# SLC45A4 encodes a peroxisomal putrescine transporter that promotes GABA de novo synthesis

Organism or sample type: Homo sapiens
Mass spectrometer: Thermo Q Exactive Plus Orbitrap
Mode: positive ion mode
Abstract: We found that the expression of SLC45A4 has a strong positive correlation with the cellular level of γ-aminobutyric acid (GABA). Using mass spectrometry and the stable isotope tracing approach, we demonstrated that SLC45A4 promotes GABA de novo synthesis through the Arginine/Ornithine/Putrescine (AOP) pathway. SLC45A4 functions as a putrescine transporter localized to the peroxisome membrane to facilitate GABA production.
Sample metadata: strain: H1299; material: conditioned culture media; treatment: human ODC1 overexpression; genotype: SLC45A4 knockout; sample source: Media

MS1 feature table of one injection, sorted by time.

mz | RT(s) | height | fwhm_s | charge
123.092 | 1078 | 4.5e4 | 34 | -
442.301 | 1078 | 5.1e4 | 7 | -
203.934 | 1078 | 6.8e4 | 77 | -
179.128 | 1078 | 5.2e4 | 12 | -
195.186 | 1078 | 4.5e4 | 16 | -
274.274 | 1079 | 1.1e5 | 25 | -
477.369 | 1080 | 9.3e4 | 8 | -
197.128 | 1080 | 4.7e4 | 120 | -
395.239 | 1080 | 4.7e4 | 2 | -
488.395 | 1080 | 2.5e5 | 8 | 1
441.298 | 1080 | 1.8e5 | 8 | -
326.217 | 1080 | 8.1e4 | 204 | -
186.149 | 1080 | 5.2e4 | 164 | -
240.884 | 1080 | 7.0e4 | 62 | -
196.133 | 1080 | 5.7e4 | 68 | -
284.331 | 1080 | 5.5e4 | 14 | -
384.208 | 1081 | 2.3e5 | 94 | -
198.149 | 1081 | 1.1e5 | 180 | -
233.100 | 1081 | 5.6e4 | 110 | -
222.062 | 1081 | 5.5e4 | 178 | -
552.197 | 1082 | 4.8e4 | 4 | -
337.105 | 1082 | 2.0e5 | 101 | -
365.136 | 1082 | 1.9e5 | 86 | 1
304.300 | 1082 | 5.1e4 | 14 | -
107.967 | 1083 | 4.7e4 | 19 | -
447.347 | 1084 | 2.0e5 | 9 | -
174.149 | 1084 | 6.7e4 | 162 | -
425.363 | 1084 | 5.3e4 | 6 | -
162.091 | 1084 | 5.2e4 | 33 | -
469.329 | 1084 | 6.2e4 | 6 | -
244.264 | 1085 | 1.7e5 | 20 | -
269.979 | 1085 | 4.7e4 | 69 | -
448.351 | 1086 | 6.5e4 | 8 | -
139.095 | 1086 | 4.8e4 | 36 | -
130.123 | 1089 | 4.5e4 | 152 | -
156.138 | 1089 | 1.6e5 | 270 | -
111.092 | 1090 | 2.0e5 | 620 | -
163.983 | 1090 | 5.2e4 | 53 | -
219.175 | 1092 | 6.0e4 | 29 | -
200.968 | 1092 | 9.7e4 | 146 | -
